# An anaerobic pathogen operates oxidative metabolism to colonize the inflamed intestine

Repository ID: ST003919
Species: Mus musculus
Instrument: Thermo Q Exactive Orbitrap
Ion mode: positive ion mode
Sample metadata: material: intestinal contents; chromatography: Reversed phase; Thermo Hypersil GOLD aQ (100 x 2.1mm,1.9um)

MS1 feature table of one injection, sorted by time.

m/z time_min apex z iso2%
150.0550 1.96 7.4e5 - -
178.0724 1.96 7.3e5 1 -
288.2030 1.97 7.4e5 - -
108.5453 1.97 7.3e5 - -
196.0639 1.98 7.6e6 - -
151.0966 1.98 2.7e6 1 -
126.0220 1.98 2.2e6 - -
168.1231 1.98 1.4e6 1 -
182.0813 1.98 1.3e6 1 -
150.0551 1.99 1.3e6 1 6
126.0220 1.99 3.6e6 - -
118.0862 2.00 2.0e6 - -
269.1132 2.00 1.2e6 1 -
218.0459 2.00 8.5e5 - -
221.0922 2.01 1.0e6 1 -
190.1075 2.02 2.7e6 - -
98.5123 2.02 9.6e5 - -
737.3200 2.02 8.3e5 1 9
160.0758 2.03 1.3e6 1 -
177.1024 2.03 7.4e5 1 -
226.1187 2.04 1.6e6 1 -
299.1351 2.04 1.4e6 1 -
189.1235 2.05 2.4e6 1 -
213.0872 2.05 1.7e6 1 -
118.0862 2.06 2.0e6 - -
206.1025 2.06 1.3e6 1 -
214.1188 2.06 1.3e6 1 -
296.1242 2.07 9.0e5 1 -
301.1507 2.07 1.2e6 - -
144.0657 2.08 8.2e5 - -
160.1334 2.09 1.3e6 1 -
239.1028 2.10 1.4e6 1 -
217.4591 2.11 1.4e6 3 -
325.6847 2.12 1.4e6 2 -
294.1814 2.12 1.1e6 1 -
159.0766 2.12 1.1e6 1 -
118.0862 2.13 2.0e6 - -
253.1184 2.13 1.3e6 1 -
180.1021 2.14 2.4e6 - -
318.1661 2.14 9.2e5 1 -
204.0869 2.15 2.0e6 1 -
310.1398 2.15 8.2e5 1 -
317.1821 2.17 8.4e5 1 -
203.1393 2.19 5.0e6 1 -
283.1402 2.19 9.0e5 1 -
306.1483 2.20 9.6e5 1 -
85.0849 2.22 1.4e6 - -
259.1290 2.24 8.7e5 1 -
324.2283 2.25 1.0e6 1 -
281.1498 2.25 7.7e5 1 -
388.1537 2.25 7.5e5 1 -
245.1610 2.27 9.3e5 1 -
303.1453 2.28 1.4e6 - -
190.1076 2.29 2.1e6 1 -
189.1235 2.29 2.1e6 1 -
224.1031 2.30 8.9e5 1 -
118.0862 2.30 2.1e6 - -
182.0926 2.30 1.7e6 1 -
417.2344 2.30 8.6e5 1 -
253.1184 2.31 1.0e6 1 -
263.1030 2.31 9.8e5 1 -
247.1112 2.32 1.1e6 1 6
187.1443 2.34 1.7e6 2 -
311.1238 2.35 9.9e5 1 -
194.0675 2.38 2.7e6 1 -
188.1283 2.39 8.3e5 1 -
196.1225 2.40 8.6e5 2 -
255.1453 2.41 2.5e6 1 -
263.0962 2.44 1.3e6 1 5
162.0551 2.45 7.2e6 - -
118.0862 2.45 2.1e6 - -
229.1549 2.45 1.2e6 1 -
323.6796 2.46 9.7e5 2 -
304.1504 2.47 9.2e5 1 -
127.0503 2.48 6.2e6 - -
206.0450 2.48 2.0e6 1 -
469.0856 2.48 8.8e5 1 -
246.0375 2.48 3.0e6 - -
127.0502 2.50 7.9e6 1 1
118.0862 2.50 2.2e6 - -
243.0977 2.50 1.7e6 1 -
265.0795 2.50 7.9e5 1 -
294.1813 2.52 1.1e6 1 -
267.1340 2.53 1.2e6 1 -
414.2024 2.57 1.7e6 1 3
432.2455 2.59 1.2e6 - -
100.1123 2.59 8.2e5 1 -
243.1341 2.60 8.2e5 1 -
431.2502 2.62 1.1e6 - -
260.1606 2.66 1.2e6 1 -
426.2235 2.68 1.2e6 1 4
201.1474 2.68 8.2e5 2 -
218.0960 2.68 1.7e6 1 5
346.1609 2.72 1.9e6 - -
197.1286 2.72 1.1e6 2 -
128.1310 2.72 7.6e5 - -
368.1428 2.72 7.4e5 1 -
128.1310 2.74 4.5e6 - -
173.1303 2.74 2.0e6 1 5
311.1349 2.75 7.9e5 1 -
290.0692 2.76 1.4e6 1 6
85.0846 2.77 1.7e6 - -
127.1247 2.77 2.0e6 1 -
166.0864 2.78 1.6e6 - -
173.1304 2.79 5.1e6 1 -
231.1340 2.79 2.9e6 1 -
120.0808 2.79 1.2e6 - -
154.0499 2.80 4.0e6 - -
167.0897 2.81 3.8e6 - -
154.0499 2.82 5.6e6 1 -
103.0543 2.82 1.2e6 - -
118.0862 2.82 2.2e6 - -
98.5122 2.83 9.5e5 - -
103.0543 2.85 2.8e6 1 -
118.0862 2.85 2.2e6 - -
100.0758 2.85 1.4e6 1 -
188.0683 2.85 9.8e5 1 -
131.0492 2.85 8.2e5 1 -
331.1651 2.86 7.5e5 1 -
103.0543 2.88 2.0e6 - -
100.0759 2.88 1.0e6 - -
166.0907 2.88 8.1e5 - -
288.1917 2.88 7.3e5 1 -
285.1557 2.88 8.6e5 1 -
263.1173 2.89 1.0e6 1 6
103.0544 2.89 1.3e6 - -
167.0897 2.90 5.4e6 - -
231.1453 2.91 1.9e6 1 -
260.0918 2.91 1.5e6 1 -
373.2810 2.93 7.3e5 1 -
187.1443 2.94 1.8e6 2 -
118.0862 2.95 2.1e6 - -
118.0862 2.96 2.0e6 - -
118.0862 2.98 2.1e6 - -
318.1661 2.98 7.5e5 1 -
285.1558 3.01 7.4e5 1 -
118.0862 3.02 2.1e6 - -
100.0759 3.03 1.2e6 - -
224.0919 3.04 1.0e6 1 -
200.0919 3.05 2.5e6 1 -
100.0759 3.05 1.7e6 - -
98.5123 3.05 9.0e5 - -
213.1235 3.06 1.5e6 2 -
160.0970 3.06 1.2e6 - -
425.2395 3.07 4.8e6 1 3
118.0862 3.07 2.1e6 - -
100.0759 3.07 1.7e6 1 -
187.1443 3.08 1.4e6 2 -
315.1703 3.12 2.0e6 1 2
219.1341 3.12 4.6e6 1 1
98.5123 3.18 8.6e5 - -
118.0862 3.19 2.1e6 - -
295.1290 3.20 1.4e6 1 -
118.0862 3.22 2.2e6 - -
256.1180 3.22 8.9e5 - -
481.5748 3.24 7.9e5 3 -
271.1289 3.25 1.0e6 1 -
98.5123 3.26 8.4e5 - -
250.0323 3.27 8.1e5 - -
203.1392 3.27 1.0e6 - -
260.1606 3.29 2.3e6 1 -
246.1450 3.29 2.0e6 1 -
331.1976 3.29 2.0e6 1 -
442.2298 3.30 7.9e5 1 -
398.1416 3.30 1.8e6 1 -
249.1269 3.30 1.1e6 1 6
158.0813 3.30 7.9e5 - -
118.0862 3.30 2.0e6 - -
425.2395 3.31 3.0e6 1 3
267.1470 3.31 1.2e6 2 -
302.1767 3.31 7.7e5 - -
486.2467 3.32 1.1e6 3 -
281.1497 3.32 1.5e6 1 -
158.0814 3.33 9.0e5 - -
118.0862 3.34 2.0e6 - -
439.6769 3.35 1.8e6 2 -
294.1814 3.37 2.9e6 1 -
363.1411 3.37 1.3e6 1 -
195.1229 3.40 2.1e6 1 -
242.0999 3.41 2.6e6 1 -
118.0862 3.41 2.0e6 - -
367.2049 3.42 2.3e6 1 4
196.0970 3.42 1.8e6 1 -
461.2105 3.42 1.5e6 1 4
208.0605 3.46 9.4e5 1 -
158.0813 3.47 1.9e6 - -
233.1497 3.48 8.8e6 1 -
98.5122 3.48 9.1e5 - -
281.1496 3.50 7.2e6 1 1
189.1235 3.55 3.9e6 1 1
219.1341 3.55 3.8e6 1 1
98.5122 3.57 7.6e5 - -
304.1867 3.58 7.5e5 1 -
261.1447 3.59 3.1e6 1 -
247.1290 3.59 1.1e6 - -
118.0862 3.60 2.0e6 - -
259.1710 3.60 1.5e6 2 -
492.1839 3.60 1.2e6 1 4
187.1443 3.63 9.2e5 - -
246.1450 3.64 2.4e6 1 -
